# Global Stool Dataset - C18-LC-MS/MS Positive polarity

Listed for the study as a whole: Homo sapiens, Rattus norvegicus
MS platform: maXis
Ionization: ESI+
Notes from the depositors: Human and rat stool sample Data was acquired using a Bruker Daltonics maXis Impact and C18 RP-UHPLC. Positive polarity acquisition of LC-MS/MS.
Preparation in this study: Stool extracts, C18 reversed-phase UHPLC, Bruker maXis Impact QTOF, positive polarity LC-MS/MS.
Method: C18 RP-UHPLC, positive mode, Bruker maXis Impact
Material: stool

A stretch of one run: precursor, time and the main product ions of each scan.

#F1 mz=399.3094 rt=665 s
|m/e|norm. int.|
|---|---|
|93.0781|119|
|112.0111|130|
|131.9730|109|
|133.0645|122|
|148.1208|222|
|151.1468|120|
|156.9940|126|
|175.1725|130|
|191.0656|124|
|199.1419|109|
|212.1152|119|
|213.1209|107|
|214.0418|126|
|225.1248|109|
|233.0218|124|
|252.0878|117|
|267.1664|124|
|302.2269|126|
|332.9405|138|
|338.2203|169|
|341.1878|130|
|355.2263|175|
|363.2282|111|
|375.9568|117|
|377.2297|136|
|393.9698|134|
|397.3662|138|
|399.3077|999|

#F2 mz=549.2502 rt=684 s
|m/e|norm. int.|
|---|---|
|125.0669|34|
|135.1154|59|
|191.1509|35|
|255.1205|37|
|311.1943|32|
|320.2819|31|
|388.2191|34|
|399.2508|34|
|421.2407|115|
|433.1958|47|
|447.2165|50|
|448.2185|34|
|449.2245|40|
|455.3410|33|
|461.1927|55|
|462.2110|44|
|471.3929|35|
|475.2137|75|
|476.2094|35|
|493.2597|130|
|494.2593|42|
|503.1653|36|
|515.0729|31|
|521.2544|264|
|522.2601|120|
|522.3375|53|
|547.4052|33|
|549.2484|999|

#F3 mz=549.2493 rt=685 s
|m/e|norm. int.|
|---|---|
|102.0664|37|
|158.1567|43|
|184.0722|53|
|185.0957|37|
|293.1788|47|
|311.1919|65|
|353.2559|41|
|419.1839|49|
|421.2390|105|
|422.2339|53|
|433.2043|85|
|434.2041|44|
|447.2139|52|
|448.2225|58|
|450.2409|62|
|455.3550|46|
|461.1964|90|
|474.2192|44|
|487.2895|41|
|493.2599|122|
|494.2589|100|
|521.2534|460|
|521.3484|38|
|522.2627|187|
|523.2620|71|
|531.2531|62|
|546.3736|39|
|549.2483|999|

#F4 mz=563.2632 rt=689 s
|m/e|norm. int.|
|---|---|
|123.0831|37|
|140.0770|38|
|145.0883|38|
|156.0839|48|
|161.0573|40|
|185.1392|41|
|198.1196|40|
|210.0793|40|
|213.0137|43|
|237.1057|41|
|267.1556|45|
|280.1497|38|
|284.0927|42|
|301.1499|39|
|313.2052|41|
|321.1541|41|
|327.1693|37|
|333.2273|42|
|341.2065|41|
|350.7601|37|
|384.2418|50|
|425.2837|41|
|490.2388|70|
|502.1270|43|
|503.2451|39|
|504.2546|106|
|561.4128|111|
|563.2636|999|

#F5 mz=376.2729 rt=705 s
|m/e|norm. int.|
|---|---|
|95.0847|440|
|107.0864|662|
|121.1031|777|
|131.0010|771|
|135.1166|931|
|141.0904|422|
|146.9776|405|
|147.1199|422|
|148.1173|480|
|149.1317|862|
|153.1279|508|
|158.0793|411|
|165.1661|925|
|177.1599|611|
|193.0684|388|
|226.0400|445|
|244.1465|445|
|247.2408|817|
|265.2510|999|
|266.2569|908|
|321.2114|742|
|333.1473|788|
|335.1654|913|
|336.1711|742|
|339.2221|976|
|339.2873|514|
|356.2688|657|
|357.2302|394|

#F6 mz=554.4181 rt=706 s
|m/e|norm. int.|
|---|---|
|78.0891|135|
|111.1126|126|
|112.0290|135|
|112.0848|133|
|121.0976|154|
|130.9994|296|
|133.0991|187|
|174.9910|131|
|209.1152|131|
|233.1493|137|
|244.1499|747|
|245.1492|154|
|247.2431|157|
|265.2504|192|
|266.2661|205|
|321.2150|368|
|322.2106|185|
|339.2174|618|
|339.2858|235|
|340.2207|141|
|358.2396|194|
|376.2730|999|
|376.7742|588|
|377.2778|172|
|378.2614|130|
|397.2871|137|
|405.0505|133|
|465.9579|128|

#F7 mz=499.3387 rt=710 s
|m/e|norm. int.|
|---|---|
|100.8751|69|
|106.0875|69|
|109.0998|67|
|121.0997|57|
|135.1176|59|
|140.0653|307|
|140.9605|63|
|153.0540|65|
|157.9668|62|
|164.9297|77|
|169.1195|63|
|170.0747|77|
|176.9659|68|
|187.0072|70|
|195.1314|70|
|197.1916|60|
|226.9957|57|
|238.0675|63|
|239.9697|63|
|266.0875|61|
|289.1536|63|
|322.6588|68|
|370.1327|77|
|377.2335|69|
|481.3340|60|
|483.3049|59|
|497.2435|84|
|499.3397|999|

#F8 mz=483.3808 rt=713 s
|m/e|norm. int.|
|---|---|
|95.0817|84|
|104.1059|84|
|120.0826|173|
|136.0389|86|
|137.0586|87|
|140.0689|138|
|162.1185|93|
|166.0575|112|
|170.0955|84|
|171.0587|96|
|179.0641|87|
|193.1209|131|
|193.1568|92|
|207.2023|148|
|240.2386|87|
|254.1720|86|
|267.0678|86|
|321.2773|110|
|327.1664|97|
|337.2086|103|
|351.1435|93|
|409.3504|97|
|412.2592|96|
|453.3709|122|
|466.2326|90|
|481.3198|115|
|481.3677|243|
|483.3811|999|

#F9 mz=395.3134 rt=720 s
|m/e|norm. int.|
|---|---|
|93.0725|93|
|108.9297|89|
|121.1043|65|
|132.9949|60|
|148.9944|58|
|151.0077|58|
|152.1212|61|
|154.9982|70|
|160.0399|71|
|179.0294|64|
|184.9836|58|
|191.1770|76|
|197.0328|62|
|199.1450|60|
|213.0486|62|
|224.1985|66|
|236.1243|57|
|255.0952|71|
|289.1980|58|
|302.2376|59|
|335.1657|96|
|347.2140|60|
|347.3066|61|
|349.2356|57|
|357.2151|72|
|357.2474|58|
|376.7632|65|
|395.3123|999|

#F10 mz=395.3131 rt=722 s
|m/e|norm. int.|
|---|---|
|113.0994|154|
|117.0547|119|
|125.0937|141|
|132.1046|140|
|133.1083|127|
|133.9604|108|
|135.0832|112|
|135.1132|114|
|147.1127|129|
|149.0260|127|
|149.1254|119|
|151.0414|116|
|165.0168|119|
|169.0017|132|
|173.0116|167|
|174.9907|204|
|198.9880|147|
|200.9669|112|
|209.0941|110|
|209.1236|107|
|243.0747|136|
|267.0941|110|
|281.1722|108|
|284.2906|127|
|294.1680|125|
|337.1995|136|
|358.3394|110|
|395.3121|999|

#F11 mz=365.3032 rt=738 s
|m/e|norm. int.|
|---|---|
|107.0850|84|
|123.0832|83|
|135.1178|130|
|139.1071|86|
|141.9394|109|
|155.0672|89|
|163.0209|83|
|166.0550|80|
|177.1249|97|
|178.1502|130|
|188.1509|89|
|215.0932|95|
|219.1733|88|
|229.1303|89|
|239.0349|81|
|248.1617|89|
|262.1758|109|
|269.1510|81|
|269.2358|91|
|294.0793|83|
|300.1024|84|
|306.3013|81|
|317.1239|83|
|319.2300|86|
|325.1778|83|
|327.2298|238|
|354.3095|102|
|365.3012|999|

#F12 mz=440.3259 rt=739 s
|m/e|norm. int.|
|---|---|
|49.0227|61|
|50.0144|61|
|109.1227|63|
|116.9924|69|
|134.1008|61|
|135.0485|72|
|137.1355|67|
|151.1128|57|
|158.0361|157|
|160.9832|61|
|161.0852|69|
|171.0458|60|
|176.1052|75|
|177.1619|61|
|185.0474|76|
|186.9504|120|
|201.0796|57|
|241.1879|64|
|244.0580|58|
|290.1114|58|
|299.1785|61|
|305.2783|165|
|315.1600|81|
|334.2115|65|
|370.1371|71|
|397.2390|83|
|438.5094|141|
|440.3275|999|

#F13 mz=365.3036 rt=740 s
|m/e|norm. int.|
|---|---|
|135.1109|88|
|135.9811|67|
|146.0635|63|
|146.9706|82|
|149.1328|60|
|150.1299|77|
|151.1764|79|
|159.1184|67|
|163.1073|62|
|169.0474|70|
|189.0146|100|
|195.0957|60|
|198.1141|76|
|219.0233|70|
|231.1235|86|
|231.1689|64|
|245.1929|69|
|249.9184|60|
|273.1772|85|
|289.2857|73|
|303.0746|64|
|319.2159|105|
|327.2258|89|
|338.0966|62|
|347.3327|63|
|363.2825|74|
|363.3197|63|
|365.3033|999|

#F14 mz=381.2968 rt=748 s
|m/e|norm. int.|
|---|---|
|98.9730|254|
|130.9997|423|
|132.9914|250|
|139.0056|268|
|145.0141|350|
|153.0202|250|
|155.0003|370|
|165.0221|254|
|170.9930|598|
|172.9881|334|
|173.0116|248|
|174.9913|954|
|176.9830|330|
|183.0448|315|
|185.0112|999|
|186.0161|268|
|187.0049|631|
|189.0040|616|
|191.0067|389|
|197.0634|263|
|199.0015|238|
|199.0263|385|
|201.0238|287|
|203.0177|271|
|209.0817|326|
|213.0392|258|
|217.0348|307|
|308.2912|277|

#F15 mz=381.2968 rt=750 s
|m/e|norm. int.|
|---|---|
|130.9993|421|
|132.9935|197|
|142.9984|396|
|145.0168|214|
|152.9954|227|
|153.0208|379|
|156.9815|243|
|167.0102|218|
|167.0370|250|
|170.9961|383|
|172.9904|206|
|174.9903|534|
|176.9874|352|
|181.0506|295|
|184.9874|189|
|185.0087|999|
|187.0064|462|
|189.0059|662|
|191.0020|294|
|199.0019|436|
|199.0267|560|
|203.0205|393|
|221.0783|192|
|225.0463|221|
|227.0623|225|
|237.1186|234|
|255.0848|216|
|337.1665|295|

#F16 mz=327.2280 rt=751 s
|m/e|norm. int.|
|---|---|
|93.0725|83|
|98.1035|86|
|107.0835|113|
|108.0932|83|
|109.1020|121|
|112.0912|98|
|121.1021|98|
|122.1016|146|
|136.1225|115|
|138.9829|108|
|140.0665|81|
|150.1343|164|
|166.1601|83|
|167.1389|86|
|168.1453|134|
|174.9991|80|
|177.1657|86|
|185.1880|87|
|223.1580|112|
|225.1639|81|
|249.2620|112|
|264.2655|83|
|281.0541|108|
|284.2934|212|
|324.1499|89|
|325.1671|110|
|325.2126|93|
|327.2316|999|

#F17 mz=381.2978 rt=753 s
|m/e|norm. int.|
|---|---|
|107.0870|225|
|131.0010|508|
|142.9988|395|
|153.0205|235|
|155.0187|198|
|165.0230|255|
|167.0175|207|
|167.0359|235|
|170.9952|323|
|174.9884|370|
|176.9831|248|
|179.0349|228|
|181.0549|190|
|184.9861|239|
|185.0107|999|
|189.0061|275|
|193.0051|192|
|195.0677|196|
|197.0617|243|
|199.0070|192|
|199.0273|280|
|201.0182|241|
|207.0709|270|
|213.0410|201|
|249.1184|232|
|321.3171|295|
|338.3407|305|
|381.2987|284|

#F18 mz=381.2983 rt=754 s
|m/e|norm. int.|
|---|---|
|132.9979|284|
|135.1175|277|
|142.9987|277|
|144.9984|291|
|149.1328|270|
|153.0202|429|
|154.9968|286|
|156.1362|274|
|158.9772|324|
|167.0398|486|
|170.9951|570|
|172.9875|300|
|174.9929|541|
|179.0172|315|
|185.0112|679|
|189.0068|537|
|191.0026|482|
|195.0689|331|
|199.0043|322|
|199.0244|403|
|203.0192|279|
|213.0128|293|
|235.1009|270|
|239.0598|293|
|254.2483|277|
|321.3151|312|
|338.3413|679|
|381.2954|999|

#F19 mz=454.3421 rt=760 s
|m/e|norm. int.|
|---|---|
|111.9461|49|
|151.0812|54|
|161.1004|43|
|167.1379|45|
|171.8033|54|
|172.0501|302|
|174.9979|57|
|175.1465|78|
|178.7956|52|
|185.0070|49|
|190.0069|48|
|190.0575|43|
|194.9958|49|
|199.0246|43|
|202.0138|43|
|213.0857|129|
|214.0888|46|
|217.1037|50|
|239.1857|65|
|268.9328|48|
|282.2800|44|
|295.1406|43|
|297.1828|43|
|305.2833|95|
|327.2260|92|
|328.2320|56|
|352.7588|53|
|454.3410|999|

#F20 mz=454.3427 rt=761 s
|m/e|norm. int.|
|---|---|
|111.0792|64|
|144.0646|62|
|147.1153|53|
|150.0641|50|
|153.0273|54|
|172.0491|170|
|174.1037|51|
|213.0921|50|
|214.0959|64|
|215.1721|61|
|217.0276|55|
|223.1078|58|
|229.1365|55|
|235.0993|53|
|237.1396|53|
|243.2515|75|
|251.1780|52|
|271.2064|65|
|289.2470|53|
|305.2821|184|
|306.2891|116|
|307.2311|50|
|327.2259|63|
|335.2119|62|
|345.1691|60|
|405.2353|56|
|413.3382|53|
|454.3417|999|

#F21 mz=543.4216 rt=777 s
|m/e|norm. int.|
|---|---|
|109.1001|112|
|123.0790|140|
|131.0843|112|
|133.1085|131|
|138.0544|119|
|140.0655|104|
|161.0652|102|
|177.1305|133|
|184.8882|110|
|187.0404|100|
|218.1067|100|
|223.1495|104|
|225.2179|110|
|256.9563|118|
|277.2169|99|
|280.9526|108|
|281.2126|106|
|289.1310|104|
|289.3066|142|
|297.2447|116|
|328.9962|104|
|362.1315|118|
|383.8108|112|
|402.0089|110|
|406.3527|106|
|433.3735|116|
|541.4095|157|
|543.4167|999|

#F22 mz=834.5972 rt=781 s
|m/e|norm. int.|
|---|---|
|149.1306|100|
|168.0670|96|
|184.8882|104|
|206.1570|104|
|224.2346|228|
|236.2386|999|
|237.2389|132|
|252.2754|175|
|264.2675|672|
|265.2738|174|
|279.2394|96|
|284.0196|96|
|377.2772|102|
|421.3503|110|
|438.2910|131|
|462.4688|131|
|474.4709|178|
|474.5426|118|
|475.3426|99|
|475.4785|108|
|492.4789|653|
|493.4816|397|
|494.4786|100|
|654.5326|104|
|694.3752|102|
|700.7437|108|
|816.5923|170|
|817.5820|135|

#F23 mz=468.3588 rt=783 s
|m/e|norm. int.|
|---|---|
|133.0943|61|
|155.0147|64|
|157.0318|63|
|167.0954|78|
|171.0278|62|
|172.1162|93|
|174.9888|62|
|184.0566|67|
|186.0627|191|
|187.0696|83|
|214.0249|65|
|240.0905|62|
|253.0916|66|
|257.0868|68|
|283.2562|87|
|297.3611|67|
|301.1539|61|
|305.2847|72|
|306.2750|90|
|314.2037|78|
|318.2332|65|
|331.1158|66|
|384.2898|68|
|385.2022|62|
|419.3166|65|
|419.7278|87|
|466.5318|78|
|468.3586|999|

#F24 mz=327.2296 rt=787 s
|m/e|norm. int.|
|---|---|
|95.0875|78|
|131.9939|76|
|133.1015|80|
|136.0763|80|
|145.1259|80|
|148.0837|86|
|151.1057|72|
|159.1447|70|
|163.1506|72|
|175.9894|106|
|178.1528|85|
|186.2195|169|
|191.1815|93|
|199.1537|78|
|215.1809|114|
|229.2148|82|
|230.8700|93|
|235.1086|113|
|237.1459|100|
|255.2289|80|
|260.1684|72|
|262.8976|81|
|285.2767|177|
|285.3106|85|
|308.2564|74|
|325.1783|72|
|325.2153|141|
|327.2306|999|

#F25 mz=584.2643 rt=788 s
|m/e|norm. int.|
|---|---|
|227.1176|30|
|269.1050|18|
|271.1070|21|
|271.1434|22|
|286.1319|166|
|287.1350|34|
|288.1456|19|
|297.1227|19|
|298.1304|13|
|299.1399|999|
|300.1420|175|
|301.1524|56|
|584.2642|42|

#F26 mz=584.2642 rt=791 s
|m/e|norm. int.|
|---|---|
|211.0871|14|
|213.1035|10|
|227.1178|37|
|269.1049|22|
|271.1078|19|
|271.1450|22|
|285.1234|15|
|286.1318|178|
|287.1342|45|
|288.1451|16|
|297.1234|40|
|298.1287|11|
|299.1397|999|
|300.1423|218|
|301.1516|44|
|511.2348|14|
|569.2407|16|
|584.2637|30|

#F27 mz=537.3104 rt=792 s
|m/e|norm. int.|
|---|---|
|47.9431|33|
|88.9409|34|
|119.0851|34|
|132.1012|68|
|133.0991|34|
|151.1520|40|
|187.1136|35|
|201.0627|33|
|239.9702|37|
|247.2327|34|
|280.9823|34|
|286.1470|36|
|294.2635|33|
|296.2411|33|
|299.0085|33|
|307.1439|34|
|351.2518|43|
|376.0384|34|
|452.7141|35|
|453.7297|38|
|465.0580|33|
|502.4886|58|
|516.3149|33|
|517.3362|34|
|535.2600|79|
|535.3200|89|
|535.4269|37|
|537.3110|999|

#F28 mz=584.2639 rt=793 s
|m/e|norm. int.|
|---|---|
|211.0886|15|
|224.1058|10|
|227.1188|27|
|255.1505|19|
|269.1030|15|
|271.1065|24|
|271.1433|34|
|272.1131|12|
|273.1250|30|
|273.1620|15|
|283.1456|11|
|285.1244|13|
|286.1311|202|
|287.1338|67|
|288.1470|108|
|297.1237|32|
|298.1313|17|
|299.1391|999|
|300.1418|175|
|301.1543|252|
|301.2075|12|
|302.1558|35|
|464.2188|12|
|483.2708|11|
|527.2548|11|
|569.2369|17|
|584.2604|47|

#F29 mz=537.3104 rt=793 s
|m/e|norm. int.|
|---|---|
|121.1000|85|
|126.0293|81|
|189.1639|82|
|197.1585|75|
|205.2046|75|
|217.2003|82|
|231.1659|70|
|253.0392|72|
|255.0668|71|
|257.1791|72|
|259.1721|71|
|259.2073|70|
|260.1394|125|
|301.1917|70|
|309.2831|71|
|312.1597|77|
|338.2466|69|
|341.9930|79|
|343.3913|85|
|409.2585|83|
|439.3531|72|
|471.8076|109|
|493.6738|86|
|509.2706|79|
|535.2723|98|
|535.3262|239|
|535.4006|134|
|537.3116|999|

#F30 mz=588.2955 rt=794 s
|m/e|norm. int.|
|---|---|
|229.1332|11|
|259.1067|11|
|273.1241|27|
|273.1593|27|
|286.1324|18|
|288.1476|258|
|289.1501|49|
|299.1394|158|
|300.1426|38|
|301.1558|999|
|302.1581|190|
|303.1623|23|
|464.2206|12|
|515.2657|13|
|586.2770|12|
|588.2946|27|

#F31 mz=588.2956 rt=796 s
|m/e|norm. int.|
|---|---|
|273.1230|26|
|273.1601|19|
|286.1310|12|
|288.1476|188|
|289.1504|40|
|299.1392|76|
|300.1434|26|
|301.1559|999|
|302.1582|168|
|303.1608|21|
|464.2192|12|
|515.2676|12|
|588.2935|25|

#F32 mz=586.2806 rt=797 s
|m/e|norm. int.|
|---|---|
|229.1328|11|
|259.1449|12|
|273.1241|31|
|273.1591|31|
|286.1315|40|
|287.1364|12|
|288.1475|238|
|289.1493|38|
|299.1393|201|
|300.1434|37|
|301.1552|999|
|302.1579|108|
|515.2624|13|
|586.2744|13|

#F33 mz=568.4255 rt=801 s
|m/e|norm. int.|
|---|---|
|107.0882|408|
|119.0853|422|
|131.0854|719|
|133.1017|669|
|142.0769|401|
|143.0856|574|
|145.1019|999|
|147.1170|468|
|157.1017|659|
|159.1194|513|
|169.0997|375|
|171.1152|724|
|172.1198|354|
|173.1319|631|
|175.1470|460|
|183.1179|456|
|185.1324|640|
|186.1372|365|
|187.1476|470|
|191.1418|500|
|192.1489|358|
|197.1301|389|
|199.1483|418|
|209.1317|653|
|237.1570|387|
|338.2594|847|
|430.3249|413|
|568.4249|406|

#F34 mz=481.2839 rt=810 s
|m/e|norm. int.|
|---|---|
|96.0785|74|
|121.1045|138|
|124.1221|87|
|133.0993|113|
|137.0566|76|
|162.1164|80|
|184.8891|79|
|200.1508|87|
|205.0027|71|
|227.1013|74|
|234.1587|67|
|239.1675|75|
|267.7511|68|
|279.2228|98|
|296.2552|67|
|299.0604|68|
|313.1618|68|
|329.1224|88|
|336.1190|88|
|345.2506|68|
|371.2245|68|
|381.0703|75|
|414.2888|89|
|433.3611|89|
|443.2737|76|
|467.3375|67|
|479.4033|67|
|481.2852|999|

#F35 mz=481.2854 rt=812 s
|m/e|norm. int.|
|---|---|
|98.9859|108|
|113.1292|124|
|153.9805|112|
|171.0773|98|
|184.8867|100|
|195.0682|112|
|203.1796|114|
|213.1129|114|
|214.1614|106|
|219.1707|120|
|224.8840|112|
|227.2540|116|
|233.1348|116|
|237.1399|152|
|249.0428|118|
|333.2027|112|
|335.2632|112|
|340.1689|110|
|384.2082|102|
|385.2570|112|
|390.1690|98|
|412.4823|124|
|417.2882|98|
|433.1957|98|
|437.3427|116|
|478.3351|164|
|479.3246|108|
|481.2861|999|

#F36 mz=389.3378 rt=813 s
|m/e|norm. int.|
|---|---|
|110.1031|61|
|119.0852|58|
|135.1176|100|
|149.0228|999|
|150.0320|50|
|150.9079|63|
|153.0889|55|
|159.1211|64|
|165.0936|68|
|169.0632|60|
|172.1267|57|
|199.1369|56|
|245.1901|68|
|247.1674|68|
|251.0986|61|
|252.8782|54|
|257.1220|65|
|261.1923|57|
|269.1809|58|
|292.1877|60|
|294.2264|72|
|322.0603|54|
|343.3217|83|
|351.2264|55|
|357.1132|78|
|359.0666|55|
|361.2318|54|
|389.3394|263|

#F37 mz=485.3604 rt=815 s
|m/e|norm. int.|
|---|---|
|101.0651|88|
|131.9940|68|
|158.9732|81|
|180.9765|76|
|182.0343|88|
|183.2028|82|
|190.1688|64|
|191.1102|65|
|220.1252|63|
|221.9130|67|
|234.0522|67|
|264.2628|68|
|280.2567|74|
|299.2701|73|
|339.0992|76|
|361.2056|82|
|370.2104|78|
|387.3001|68|
|399.2438|76|
|410.2689|77|
|415.8276|63|
|437.8666|65|
|440.2532|71|
|446.3887|63|
|482.2871|96|
|482.5591|64|
|483.3691|110|
|485.3606|999|

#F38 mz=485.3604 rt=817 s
|m/e|norm. int.|
|---|---|
|120.0807|66|
|140.0865|71|
|147.1130|69|
|148.0499|68|
|151.0935|72|
|157.9973|63|
|187.1492|63|
|197.1112|64|
|200.2520|67|
|201.0348|82|
|207.0484|66|
|279.1099|68|
|285.9221|63|
|291.2265|68|
|320.9874|74|
|326.2889|79|
|327.2930|63|
|343.1228|63|
|350.2733|64|
|369.3159|66|
|397.3079|69|
|422.0320|69|
|451.2313|104|
|452.4341|78|
|468.3607|64|
|468.4037|77|
|483.3772|71|
|485.3602|999|

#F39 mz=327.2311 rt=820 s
|m/e|norm. int.|
|---|---|
|98.9779|45|
|131.0913|48|
|139.1098|54|
|139.9739|60|
|140.9823|47|
|157.0592|48|
|163.1431|46|
|165.1128|101|
|186.2209|57|
|192.8703|45|
|194.8685|45|
|210.8829|51|
|215.1899|45|
|220.8662|60|
|230.8884|86|
|235.9009|45|
|238.8788|57|
|243.8879|58|
|245.8769|49|
|261.9006|48|
|269.1191|53|
|275.1328|45|
|281.0895|47|
|281.9033|48|
|321.1302|44|
|325.2106|107|
|325.3328|49|
|327.2304|999|

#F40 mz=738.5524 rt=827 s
|m/e|norm. int.|
|---|---|
|132.0762|70|
|158.0798|70|
|164.9226|65|
|175.1383|62|
|195.8046|77|
|213.1680|68|
|252.1833|67|
|268.1904|82|
|303.1858|62|
|306.2879|67|
|329.6925|72|
|331.2245|62|
|337.2570|121|
|339.2750|75|
|347.2110|86|
|383.9122|63|
|455.7904|72|
|484.3208|65|
|489.9760|68|
|515.3179|67|
|526.8201|73|
|571.4389|62|
|620.3887|70|
|627.9370|67|
|657.4089|68|
|683.4037|79|
|736.4913|63|
|738.5529|999|

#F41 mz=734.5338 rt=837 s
|m/e|norm. int.|
|---|---|
|100.0745|104|
|130.1009|91|
|140.0657|105|
|157.1217|96|
|200.9505|110|
|201.7769|121|
|242.9111|90|
|266.2637|109|
|348.7983|96|
|359.8960|104|
|365.2061|107|
|372.1638|104|
|373.2729|101|
|415.3215|96|
|436.2754|109|
|452.2965|99|
|454.2935|818|
|454.3703|94|
|455.3000|376|
|461.2517|105|
|576.3488|93|
|605.8942|120|
|623.4527|93|
|671.4637|116|
|700.4546|93|
|731.6031|96|
|732.4800|105|
|734.5337|999|

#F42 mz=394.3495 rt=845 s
|m/e|norm. int.|
|---|---|
|134.0972|165|
|135.1003|16|
|282.2205|6|
|322.2540|33|
|323.2617|42|
|324.2648|8|
|394.3492|999|

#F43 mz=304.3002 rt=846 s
|m/e|norm. int.|
|---|---|
|93.0114|73|
|107.0483|77|
|107.1079|92|
|116.9798|114|
|123.0769|75|
|123.1188|103|
|131.0891|80|
|133.1020|138|
|147.1132|114|
|149.0943|91|
|159.1166|90|
|175.1526|81|
|182.1177|72|
|191.1736|85|
|193.0222|84|
|199.0530|88|
|201.1636|138|
|202.1894|84|
|202.8739|95|
|203.1402|72|
|207.0686|85|
|212.2374|77|
|215.8937|80|
|259.1662|79|
|276.0382|94|
|287.2436|198|
|302.2972|76|
|304.3022|999|

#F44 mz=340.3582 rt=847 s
|m/e|norm. int.|
|---|---|
|62.0555|95|
|102.0950|105|
|126.9797|100|
|133.1086|150|
|135.1205|114|
|144.1388|83|
|145.0440|80|
|157.0146|95|
|158.1549|90|
|163.1485|105|
|165.0810|93|
|189.1698|111|
|213.0289|85|
|217.1891|90|
|225.1615|102|
|238.8758|99|
|247.2427|85|
|256.2592|83|
|283.2733|99|
|284.3027|86|
|299.3564|102|
|301.1199|95|
|311.1989|85|
|322.2104|128|
|337.9695|81|
|338.2692|81|
|338.3443|178|
|340.3596|999|

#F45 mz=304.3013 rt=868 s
|m/e|norm. int.|
|---|---|
|105.0711|101|
|107.0856|92|
|112.1108|112|
|129.9359|100|
|135.0891|105|
|135.1232|130|
|145.1017|158|
|147.0871|92|
|158.9822|130|
|159.1143|98|
|161.1340|128|
|177.1312|96|
|179.8799|112|
|189.1321|94|
|201.1343|103|
|203.8639|94|
|203.8894|114|
|216.1511|98|
|216.8940|92|
|238.0784|101|
|251.9192|112|
|252.9077|100|
|277.1122|114|
|285.2200|181|
|287.2362|130|
|288.2574|110|
|302.2120|101|
|304.3008|999|

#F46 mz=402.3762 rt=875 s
|m/e|norm. int.|
|---|---|
|95.0879|56|
|107.0873|100|
|121.1031|94|
|133.1027|107|
|135.1171|180|
|147.1178|196|
|149.1328|140|
|154.1219|94|
|161.1298|100|
|162.1440|71|
|172.1324|86|
|175.1501|59|
|194.1579|72|
|203.1835|86|
|205.1973|121|
|215.1831|73|
|218.1988|62|
|243.2092|95|
|261.2586|85|
|275.2780|102|
|291.2724|58|
|309.1743|68|
|312.3021|69|
|343.2401|59|
|369.3542|186|
|385.3623|56|
|400.3560|68|
|402.3758|999|

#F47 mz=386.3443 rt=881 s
|m/e|norm. int.|
|---|---|
|104.0753|90|
|109.0654|87|
|110.9836|89|
|117.0599|121|
|125.0991|107|
|128.1050|118|
|140.0664|87|
|159.1271|111|
|173.1070|95|
|174.0839|106|
|187.0035|102|
|199.1465|104|
|209.0767|89|
|222.0547|138|
|226.2168|135|
|230.1200|124|
|237.1351|101|
|271.1984|94|
|314.2374|99|
|319.2112|90|
|327.2339|126|
|338.2124|107|
|343.2532|95|
|345.1828|109|
|383.4705|116|
|384.2205|133|
|384.3429|89|
|386.3446|999|

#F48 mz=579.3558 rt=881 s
|m/e|norm. int.|
|---|---|
|122.0608|141|
|142.9370|94|
|145.1028|104|
|146.9138|90|
|188.9084|90|
|190.9025|122|
|207.1411|88|
|315.1966|106|
|316.1784|85|
|320.2277|111|
|327.2914|87|
|328.2399|108|
|354.0691|97|
|355.1434|90|
|359.1628|108|
|361.0451|97|
|371.1901|117|
|411.1737|138|
|413.2965|117|
|430.7236|94|
|463.9688|111|
|465.2756|90|
|493.9379|90|
|522.6749|125|
|576.4737|159|
|577.3433|97|
|577.4597|92|
|579.3552|999|

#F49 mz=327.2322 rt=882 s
|m/e|norm. int.|
|---|---|
|98.9627|113|
|115.9637|101|
|117.9823|78|
|118.9668|104|
|126.9670|66|
|132.8506|67|
|135.1167|101|
|187.0037|65|
|189.0015|64|
|193.1062|63|
|195.8672|95|
|204.8708|63|
|210.8863|174|
|215.8921|199|
|216.8912|93|
|217.8868|164|
|220.8732|91|
|228.9007|72|
|233.2336|67|
|233.9030|163|
|243.8818|93|
|245.8802|127|
|257.1557|102|
|258.8857|66|
|263.8932|83|
|286.1864|65|
|325.2153|192|
|327.2318|999|

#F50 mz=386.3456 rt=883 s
|m/e|norm. int.|
|---|---|
|91.0517|94|
|109.0677|104|
|109.1009|76|
|116.9762|91|
|119.0969|91|
|158.9668|79|
|164.9926|88|
|172.0549|91|
|184.9868|86|
|185.8990|83|
|191.8735|93|
|200.0426|96|
|206.9955|74|
|227.1088|104|
|286.2234|91|
|289.1634|112|
|295.2318|83|
|299.1932|111|
|325.1879|91|
|339.2005|83|
|344.2382|78|
|344.3083|93|
|357.7708|91|
|366.2157|84|
|370.3074|103|
|371.3142|150|
|384.2693|94|
|386.3458|999|

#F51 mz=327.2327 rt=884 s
|m/e|norm. int.|
|---|---|
|115.9681|73|
|133.1095|51|
|154.0064|44|
|158.1984|47|
|158.9673|46|
|174.8666|50|
|185.0058|55|
|192.8773|67|
|194.8716|58|
|195.0308|46|
|196.8700|44|
|210.8896|96|
|215.8936|166|
|217.8820|83|
|220.8780|99|
|230.8698|85|
|232.8631|72|
|233.8998|131|
|235.9074|48|
|238.1344|47|
|238.8833|100|
|243.8833|78|
|244.8883|45|
|245.8769|63|
|250.9776|52|
|261.8950|112|
|325.2157|225|
|327.2325|999|
